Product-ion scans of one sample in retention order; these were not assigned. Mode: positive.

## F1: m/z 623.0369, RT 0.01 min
mass/charge | Abundance
623.0322 | 1.00
558.0165 | 0.23
541.0084 | 0.08
540.0061 | 0.68
478.9848 | 0.03
477.9901 | 0.27
475.9913 | 0.13
457.9833 | 0.05
455.9872 | 0.11
415.9720 | 0.09
413.9775 | 0.08
393.9713 | 0.11
351.9599 | 0.04
331.9522 | 0.05

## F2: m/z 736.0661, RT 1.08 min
mass/charge | Abundance
645.0077 | 0.21
644.0107 | 1.00
622.0198 | 0.09
596.2263 | 0.05
115.0365 | 0.09

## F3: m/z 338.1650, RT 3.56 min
mass/charge | Abundance
336.1505 | 0.94
327.9914 | 0.79
320.1961 | 0.76
168.0738 | 1.00
137.0628 | 0.71

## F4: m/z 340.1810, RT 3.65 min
mass/charge | Abundance
340.1762 | 1.00
337.6676 | 0.17
331.2189 | 0.18
111.0426 | 0.15

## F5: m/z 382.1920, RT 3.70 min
mass/charge | Abundance
382.1864 | 1.00
380.1787 | 0.12
337.1958 | 0.07
256.1131 | 0.10
180.1034 | 0.11
144.0741 | 0.06

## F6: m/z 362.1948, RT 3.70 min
mass/charge | Abundance
362.1899 | 1.00
360.2455 | 0.03
360.1743 | 0.03
359.6793 | 0.05
356.9116 | 0.04
344.1538 | 0.03
300.9054 | 0.04
296.3073 | 0.03
209.0782 | 0.06
133.0861 | 0.06
129.1024 | 0.08
120.0815 | 0.04
99.0437 | 0.05
89.0601 | 0.07

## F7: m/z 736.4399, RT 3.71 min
mass/charge | Abundance
644.0170 | 1.00
622.0175 | 0.31
301.1493 | 0.23
177.1120 | 0.23
139.0408 | 0.30
133.0825 | 0.50
130.0654 | 0.24
115.0349 | 0.22

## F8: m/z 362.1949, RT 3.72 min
mass/charge | Abundance
360.1830 | 1.00
338.9084 | 0.72
270.0926 | 0.64
149.0227 | 0.68
120.0783 | 0.75

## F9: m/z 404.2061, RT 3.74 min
mass/charge | Abundance
404.2026 | 1.00
390.2679 | 0.02
381.1396 | 0.04
379.1743 | 0.03
340.9348 | 0.03
256.0430 | 0.04
250.9403 | 0.03
239.0194 | 0.03
238.0378 | 0.03
171.1146 | 0.03
143.1175 | 0.02
130.0837 | 0.03
120.0803 | 0.04
89.0597 | 0.03
86.0979 | 0.03

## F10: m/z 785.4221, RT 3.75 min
mass/charge | Abundance
785.4146 | 1.00
610.7266 | 0.02

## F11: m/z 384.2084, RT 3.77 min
mass/charge | Abundance
384.2054 | 1.00
382.1794 | 0.04
381.1960 | 0.04
356.0610 | 0.04
312.9130 | 0.05
264.1003 | 0.04
249.1057 | 0.05
199.1023 | 0.04
194.0878 | 0.04
191.0638 | 0.04
177.1115 | 0.07
146.1192 | 0.04
133.0846 | 0.08
100.0526 | 0.05
89.0611 | 0.09

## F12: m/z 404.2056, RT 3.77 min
mass/charge | Abundance
404.1998 | 1.00
401.6931 | 0.07
336.4010 | 0.04
317.1571 | 0.04
243.1718 | 0.05
173.1276 | 0.04
150.0984 | 0.05
143.1149 | 0.06
129.0788 | 0.04

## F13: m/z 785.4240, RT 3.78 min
mass/charge | Abundance
785.4142 | 1.00
678.8896 | 0.06
145.0603 | 0.05

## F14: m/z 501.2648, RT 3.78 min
mass/charge | Abundance
501.2576 | 1.00
499.7569 | 0.06
499.2563 | 0.09
498.7553 | 0.09
498.2461 | 0.07
485.2077 | 0.05
463.1824 | 0.04
437.0227 | 0.04
343.1314 | 0.04
322.9362 | 0.06
304.8936 | 0.04
263.1393 | 0.04
258.0915 | 0.04
230.1573 | 0.06
229.1552 | 0.14
137.0613 | 0.05
133.0822 | 0.05

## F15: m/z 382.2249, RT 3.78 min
mass/charge | Abundance
339.1350 | 1.00
298.9445 | 0.74
258.0710 | 0.63
226.0465 | 0.83
124.0760 | 0.87
84.0845 | 0.64

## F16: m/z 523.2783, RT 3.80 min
mass/charge | Abundance
523.2728 | 1.00
521.2651 | 0.05
520.7670 | 0.11
520.2672 | 0.11
520.1667 | 0.03
432.1187 | 0.03
431.2561 | 0.04
395.1484 | 0.03
349.1950 | 0.03
346.1738 | 0.03
340.2028 | 0.03
337.2041 | 0.03
285.0696 | 0.03
270.1799 | 0.16
259.1676 | 0.03
232.1724 | 0.03
204.1348 | 0.08
201.1202 | 0.03
177.1086 | 0.06
171.1117 | 0.08
143.1134 | 0.06
89.0599 | 0.03

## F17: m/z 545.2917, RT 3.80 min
mass/charge | Abundance
545.2844 | 1.00
542.7712 | 0.12
542.2747 | 0.09
445.2115 | 0.06
316.1887 | 0.08
314.0569 | 0.07
263.1312 | 0.05
185.0960 | 0.07

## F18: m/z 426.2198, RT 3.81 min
mass/charge | Abundance
426.2140 | 1.00
424.2071 | 0.04
423.9667 | 0.02
423.7091 | 0.05
423.2081 | 0.03
377.8242 | 0.02
348.1408 | 0.02
195.0693 | 0.03
131.0736 | 0.02
120.0821 | 0.04

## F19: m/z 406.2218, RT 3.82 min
mass/charge | Abundance
406.2161 | 1.00
404.7088 | 0.03
404.2052 | 0.04
403.7108 | 0.07
403.2365 | 0.02
403.2003 | 0.03
333.1320 | 0.02
280.1421 | 0.02
269.9279 | 0.02
246.1233 | 0.03
177.1088 | 0.02
142.0422 | 0.02
127.0428 | 0.02
89.0606 | 0.04

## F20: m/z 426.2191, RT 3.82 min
mass/charge | Abundance
426.2142 | 1.00
423.7144 | 0.07
423.2027 | 0.05
389.1584 | 0.04
287.1348 | 0.05

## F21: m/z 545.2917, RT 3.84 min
mass/charge | Abundance
545.2845 | 1.00
543.2752 | 0.05
542.7811 | 0.14
542.2782 | 0.11
486.2364 | 0.01
416.8543 | 0.01
376.2126 | 0.01
349.6947 | 0.01
320.1594 | 0.01
303.1557 | 0.01
287.1475 | 0.02
229.1503 | 0.01
217.1064 | 0.02
215.1391 | 0.01
133.0867 | 0.02
89.0580 | 0.02

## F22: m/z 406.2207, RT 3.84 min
mass/charge | Abundance
406.2160 | 1.00
404.1866 | 0.05
333.9817 | 0.06
246.1294 | 0.06
202.1159 | 0.06
180.1010 | 0.06
129.1021 | 0.07
70.0657 | 0.06

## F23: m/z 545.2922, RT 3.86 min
mass/charge | Abundance
545.2861 | 1.00
543.2719 | 0.03
542.7738 | 0.07
542.2758 | 0.14
533.2911 | 0.01
523.7599 | 0.01
428.9876 | 0.01
404.2177 | 0.01
330.1555 | 0.02
243.1165 | 0.01
229.1511 | 0.02
217.1167 | 0.02
217.0963 | 0.01
199.0986 | 0.01
133.0862 | 0.08
110.0737 | 0.01
89.0587 | 0.02

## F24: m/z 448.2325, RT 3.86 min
mass/charge | Abundance
448.2274 | 1.00
445.7198 | 0.06
445.2208 | 0.04
375.1993 | 0.03
308.1098 | 0.05
303.1685 | 0.03
283.1658 | 0.04
263.1350 | 0.06
209.0746 | 0.03
180.1087 | 0.04
157.0583 | 0.03
134.0922 | 0.03
89.0592 | 0.03

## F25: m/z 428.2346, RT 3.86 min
mass/charge | Abundance
428.2303 | 1.00
426.7114 | 0.03
426.2162 | 0.05
425.7171 | 0.04
425.2236 | 0.06
412.4355 | 0.02
235.1083 | 0.02
210.1101 | 0.02
180.0991 | 0.03
166.0885 | 0.04
89.0589 | 0.04

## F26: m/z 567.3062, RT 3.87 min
mass/charge | Abundance
567.2986 | 1.00
565.2748 | 0.02
564.7933 | 0.10
564.2885 | 0.12
448.1730 | 0.01
393.2077 | 0.01
376.1816 | 0.01
349.1655 | 0.01
339.1686 | 0.07
305.1542 | 0.02
287.1501 | 0.02
243.1131 | 0.01
199.1863 | 0.01
195.1214 | 0.01
180.1034 | 0.01
177.1100 | 0.02
175.0941 | 0.02
166.0847 | 0.01
151.0947 | 0.01
133.0845 | 0.06
89.0651 | 0.01
86.0959 | 0.01
70.0671 | 0.01

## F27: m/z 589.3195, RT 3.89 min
mass/charge | Abundance
589.3120 | 1.00
587.2728 | 0.03
586.8382 | 0.03
586.7989 | 0.04
586.3031 | 0.16
586.0540 | 0.04
558.0085 | 0.03
522.0560 | 0.02
419.2286 | 0.03
393.2100 | 0.02
375.1979 | 0.02
333.1802 | 0.03
327.2036 | 0.03
312.2039 | 0.03
287.1489 | 0.02
197.1354 | 0.03
177.1125 | 0.05
155.0674 | 0.03
135.0961 | 0.02
133.0865 | 0.08
89.0612 | 0.08

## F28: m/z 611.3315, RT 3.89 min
mass/charge | Abundance
611.3254 | 1.00
609.8204 | 0.03
609.3389 | 0.04
608.8148 | 0.05
608.3201 | 0.17
450.0883 | 0.02
441.7392 | 0.02
342.1427 | 0.02
303.1758 | 0.02
302.1032 | 0.02
243.1143 | 0.02
133.0872 | 0.02

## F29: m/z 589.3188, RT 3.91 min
mass/charge | Abundance
589.3122 | 1.00
587.7958 | 0.01
587.3041 | 0.03
586.8052 | 0.08
586.3002 | 0.13
586.0359 | 0.01
579.2525 | 0.01
564.7962 | 0.01
463.4743 | 0.01
444.9843 | 0.01
419.2290 | 0.01
375.1986 | 0.01
349.1732 | 0.01
331.1697 | 0.01
327.2024 | 0.01
287.1530 | 0.01
261.1320 | 0.01
243.1212 | 0.01
239.1431 | 0.01
217.1107 | 0.01
215.1310 | 0.01
177.1124 | 0.02
156.0752 | 0.01
151.0965 | 0.01
134.0865 | 0.01
133.0846 | 0.03
127.0743 | 0.01
89.0587 | 0.02

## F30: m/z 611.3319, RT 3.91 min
mass/charge | Abundance
611.3242 | 1.00
609.8125 | 0.04
609.3036 | 0.02
608.8121 | 0.08
608.5372 | 0.02
608.3159 | 0.15
585.8505 | 0.02
567.1282 | 0.02
443.1191 | 0.02
315.0873 | 0.02
304.0905 | 0.03
303.1652 | 0.02
303.0879 | 0.13
283.1385 | 0.02
195.1226 | 0.03
177.1096 | 0.03
133.0855 | 0.03
129.0528 | 0.03
95.0496 | 0.02
89.0600 | 0.02
71.0500 | 0.02

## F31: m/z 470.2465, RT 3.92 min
mass/charge | Abundance
470.2409 | 1.00
467.7355 | 0.07
467.2235 | 0.06
405.0410 | 0.06
301.1603 | 0.09
230.1602 | 0.05
156.0732 | 0.07
148.0788 | 0.06

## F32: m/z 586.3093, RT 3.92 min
mass/charge | Abundance
586.3033 | 1.00
584.2749 | 0.04
564.3015 | 0.04
558.0131 | 0.04
519.8037 | 0.04
484.7265 | 0.04
437.2358 | 0.05
435.2168 | 0.04
402.2843 | 0.04
393.2032 | 0.04
349.1826 | 0.10
305.1598 | 0.05
301.1338 | 0.06
287.1455 | 0.04
269.1361 | 0.04
267.1253 | 0.04
263.1328 | 0.04
177.1094 | 0.09
133.0861 | 0.28
120.0805 | 0.09
89.0578 | 0.11

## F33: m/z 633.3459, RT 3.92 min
mass/charge | Abundance
633.3388 | 1.00
631.8275 | 0.03
631.3287 | 0.06
630.8328 | 0.07
630.3281 | 0.15
437.2355 | 0.03
349.1881 | 0.02
287.1279 | 0.01
89.0630 | 0.01

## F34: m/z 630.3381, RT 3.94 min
mass/charge | Abundance
627.7864 | 0.66
622.8503 | 0.71
611.2604 | 0.60
609.3230 | 0.63
600.3015 | 0.78
462.1892 | 0.58
380.1461 | 0.57
349.1870 | 0.69
305.1544 | 0.89
304.1770 | 0.73
288.9271 | 0.68
180.1003 | 0.67
133.0841 | 1.00
89.0610 | 0.90

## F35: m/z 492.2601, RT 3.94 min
mass/charge | Abundance
492.2542 | 1.00
490.2579 | 0.03
490.2125 | 0.04
489.2469 | 0.03
415.1696 | 0.03
396.2167 | 0.03
372.1367 | 0.03
366.7797 | 0.03
275.1192 | 0.03
263.1394 | 0.03
206.0766 | 0.05
180.1020 | 0.05
161.0819 | 0.03

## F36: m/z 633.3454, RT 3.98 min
mass/charge | Abundance
633.3364 | 1.00
631.8398 | 0.01
631.3325 | 0.04
631.2746 | 0.01
630.8312 | 0.08
630.3265 | 0.12
525.2875 | 0.01
415.2502 | 0.01
371.2281 | 0.01
305.1564 | 0.01
177.1108 | 0.02
133.0870 | 0.02
89.0600 | 0.03
87.0418 | 0.01

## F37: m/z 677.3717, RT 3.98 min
mass/charge | Abundance
677.3630 | 1.00
675.8448 | 0.01
675.3583 | 0.04
674.8588 | 0.11
674.3566 | 0.13
663.3223 | 0.01
631.3079 | 0.01
630.2951 | 0.01
611.3395 | 0.02
554.1749 | 0.01
507.2749 | 0.01
419.2277 | 0.01
393.2137 | 0.01
349.1827 | 0.02
305.1533 | 0.02
171.0984 | 0.01
133.0870 | 0.04
120.0822 | 0.01
89.0596 | 0.02

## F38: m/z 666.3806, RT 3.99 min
mass/charge | Abundance
663.3348 | 0.12
642.8524 | 0.06
642.3122 | 0.07
641.8264 | 0.41
641.3232 | 0.39
634.3429 | 0.14
633.8376 | 0.48
633.3360 | 1.00
622.0222 | 0.15
550.2416 | 0.06
525.2913 | 0.08
481.2596 | 0.17
437.2419 | 0.11
394.2154 | 0.06
393.2087 | 0.20
375.2014 | 0.12
349.1826 | 0.19
349.1440 | 0.06
305.1561 | 0.14
287.1472 | 0.07
261.1335 | 0.10
252.1263 | 0.06
243.1212 | 0.06
199.1050 | 0.06
177.1123 | 0.18
134.0884 | 0.08
133.0866 | 0.23
89.0592 | 0.19

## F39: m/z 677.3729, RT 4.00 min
mass/charge | Abundance
677.3655 | 1.00
675.8549 | 0.04
675.6600 | 0.01
675.3503 | 0.05
674.8561 | 0.16
674.3554 | 0.11
649.8504 | 0.01
622.0284 | 0.01
598.8343 | 0.01
463.2563 | 0.02
445.1453 | 0.01
437.2349 | 0.02
393.2085 | 0.02
373.9858 | 0.01
349.1786 | 0.02
327.2006 | 0.04
283.1707 | 0.03
261.1358 | 0.01
239.1561 | 0.01
195.1235 | 0.01
177.1099 | 0.05
155.0704 | 0.01
133.0857 | 0.07
89.0595 | 0.04

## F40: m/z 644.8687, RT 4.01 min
mass/charge | Abundance
644.8621 | 0.30
611.3179 | 0.16
609.3123 | 0.13
549.2999 | 0.12
527.3035 | 0.14
525.2874 | 0.16
481.2612 | 0.26
438.2259 | 0.12
437.2348 | 0.41
394.2151 | 0.16
393.2043 | 0.27
375.1922 | 0.16
349.1829 | 0.39
331.1761 | 0.15
305.1556 | 0.40
287.1435 | 0.19
265.1351 | 0.12
261.1316 | 0.45
243.1166 | 0.34
221.1384 | 0.20
217.1039 | 0.25
199.0955 | 0.11
177.1122 | 0.38
155.0694 | 0.11
133.0850 | 1.00
95.0487 | 0.14
89.0593 | 0.71
87.0467 | 0.11

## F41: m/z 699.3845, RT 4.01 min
mass/charge | Abundance
699.3758 | 1.00
697.8710 | 0.03
697.3701 | 0.08
696.8641 | 0.10
696.3679 | 0.20
688.8926 | 0.02
650.8141 | 0.01
644.0092 | 0.08
637.9125 | 0.02
637.0016 | 0.01
634.1733 | 0.02
633.3328 | 0.01
622.0303 | 0.02
592.6310 | 0.02
437.2386 | 0.02
349.1974 | 0.02
288.9184 | 0.02
177.1098 | 0.02
133.0844 | 0.05

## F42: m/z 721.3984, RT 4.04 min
mass/charge | Abundance
721.3904 | 1.00
719.8765 | 0.03
719.3823 | 0.07
719.2934 | 0.01
718.8854 | 0.08
718.3861 | 0.10
710.8907 | 0.01
622.0266 | 0.01
482.2776 | 0.01
481.2587 | 0.01
458.2354 | 0.01
437.2314 | 0.01
393.2058 | 0.02
375.1943 | 0.01
349.1867 | 0.01
305.1579 | 0.01
303.1698 | 0.01
287.1409 | 0.01
283.1739 | 0.02
177.1094 | 0.03
133.0842 | 0.06
89.0602 | 0.02

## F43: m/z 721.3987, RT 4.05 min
mass/charge | Abundance
721.3890 | 1.00
719.8786 | 0.04
719.3799 | 0.06
718.8852 | 0.12
718.3870 | 0.15
710.3885 | 0.04
580.7996 | 0.02
569.3268 | 0.02
507.2638 | 0.02
459.2892 | 0.02
437.2343 | 0.02
393.2112 | 0.05
371.2375 | 0.02
349.1790 | 0.03
331.1777 | 0.02
283.1785 | 0.04
261.1342 | 0.03
243.1214 | 0.03
221.1426 | 0.02
217.1085 | 0.02
199.0924 | 0.02
177.1075 | 0.07
175.1010 | 0.03
133.0854 | 0.07
131.0695 | 0.02
89.0601 | 0.08

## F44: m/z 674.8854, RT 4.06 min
mass/charge | Abundance
666.8712 | 0.10
481.2629 | 0.05
419.2267 | 0.08
415.2487 | 0.06
393.2018 | 0.07
340.0765 | 0.05
331.1718 | 0.10
305.1562 | 0.12
287.1456 | 0.11
265.1612 | 0.06
261.1324 | 0.08
243.1203 | 0.06
239.1469 | 0.12
221.1398 | 0.15
219.1288 | 0.04
199.0981 | 0.09
195.1206 | 0.07
177.1111 | 0.47
175.0963 | 0.06
173.0818 | 0.09
157.0843 | 0.10
155.0713 | 0.13
137.0601 | 0.06
133.0852 | 1.00
113.0594 | 0.14
111.0434 | 0.05
89.0599 | 0.34
73.0668 | 0.06

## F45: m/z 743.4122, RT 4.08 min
mass/charge | Abundance
743.4025 | 1.00
741.3860 | 0.05
740.8916 | 0.05
740.3937 | 0.11
733.4205 | 0.02
732.4125 | 0.03
722.3972 | 0.02
677.8671 | 0.03
648.7253 | 0.02
644.0126 | 0.03
481.2465 | 0.02
371.2323 | 0.03
327.2116 | 0.03
309.1856 | 0.02
305.1620 | 0.03
287.1576 | 0.02
265.1690 | 0.02
261.1258 | 0.02
239.1485 | 0.02
221.1269 | 0.02
219.1231 | 0.02
188.1058 | 0.02
177.1100 | 0.05
134.0883 | 0.04
133.0851 | 0.09
131.0716 | 0.03
89.0598 | 0.05

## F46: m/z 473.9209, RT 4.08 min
mass/charge | Abundance
473.9176 | 1.00
472.2444 | 0.33
471.9107 | 0.47
437.2360 | 0.22
394.2131 | 0.11
393.2112 | 0.10
373.0224 | 0.08
348.1711 | 0.10
347.1705 | 0.13
233.0711 | 0.09
179.1063 | 0.09
142.9380 | 0.11
133.0786 | 0.08
89.0614 | 0.14

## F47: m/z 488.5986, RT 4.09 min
mass/charge | Abundance
486.9170 | 0.68
486.5815 | 1.00
486.2858 | 0.10
485.3106 | 0.10
481.2690 | 0.23
468.3077 | 0.12
427.6628 | 0.09
419.2255 | 0.11
407.0064 | 0.10
394.2281 | 0.12
393.2062 | 0.24
305.1594 | 0.15
268.9741 | 0.09
261.1622 | 0.20
261.1321 | 0.10
233.1650 | 0.13
229.1574 | 0.22
120.0806 | 0.11
100.0798 | 0.10
89.0594 | 0.15

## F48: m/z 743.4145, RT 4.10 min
mass/charge | Abundance
743.4051 | 1.00
741.9058 | 0.04
741.3964 | 0.06
741.3060 | 0.01
740.8954 | 0.16
740.3946 | 0.15
732.9188 | 0.02
705.9765 | 0.02
700.5785 | 0.01
667.1820 | 0.01
622.0329 | 0.02
507.2814 | 0.02
463.2552 | 0.01
437.2349 | 0.02
415.2567 | 0.03
393.2103 | 0.02
375.1980 | 0.02
265.1657 | 0.02
261.1316 | 0.02
239.1442 | 0.02
221.1339 | 0.02
219.1238 | 0.02
195.1201 | 0.02
177.1123 | 0.06
157.0834 | 0.02
133.0852 | 0.12
122.0582 | 0.01
89.0607 | 0.06

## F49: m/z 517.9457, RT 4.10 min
mass/charge | Abundance
517.9394 | 1.00
516.2733 | 0.14
515.9346 | 0.42
506.5846 | 0.06
503.6017 | 0.06
501.5918 | 0.05
501.2367 | 0.09
482.2822 | 0.06
481.2586 | 0.10
477.2383 | 0.05
456.2661 | 0.05
437.2361 | 0.10
404.1869 | 0.05
393.2037 | 0.06
392.1797 | 0.05
390.0826 | 0.05
349.1842 | 0.07
316.1137 | 0.06
305.1598 | 0.05
291.0128 | 0.06
283.1454 | 0.06
213.0535 | 0.05
177.1095 | 0.05
89.0592 | 0.05

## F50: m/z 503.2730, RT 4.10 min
mass/charge | Abundance
503.2656 | 1.00
501.5938 | 0.19
501.5505 | 0.03
501.2609 | 0.29
493.9072 | 0.03
482.2689 | 0.04
481.2615 | 0.09
439.2461 | 0.04
437.2360 | 0.10
401.1813 | 0.03
393.2115 | 0.07
362.1502 | 0.03
349.1844 | 0.06
300.1180 | 0.03
261.1291 | 0.06
217.0964 | 0.03
180.1004 | 0.05
138.0878 | 0.03
133.0867 | 0.08
111.0440 | 0.05
89.0595 | 0.12

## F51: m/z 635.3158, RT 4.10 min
mass/charge | Abundance
635.3160 | 0.19
512.2407 | 0.05
511.2351 | 0.13
510.2364 | 0.06
481.2714 | 0.04
468.2421 | 0.09
467.2332 | 0.04
466.2345 | 0.05
345.1747 | 0.06
345.1473 | 0.03
344.1707 | 0.27
343.1644 | 1.00
261.1324 | 0.04
245.0926 | 0.03
219.0867 | 0.03
180.1051 | 0.03

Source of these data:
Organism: Homo sapiens
Mass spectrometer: maXis
Study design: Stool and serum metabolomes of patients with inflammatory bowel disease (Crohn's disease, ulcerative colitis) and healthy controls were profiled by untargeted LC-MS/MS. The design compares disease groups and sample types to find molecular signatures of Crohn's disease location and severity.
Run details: clinical group: Crohn's disease; material: feces
Study: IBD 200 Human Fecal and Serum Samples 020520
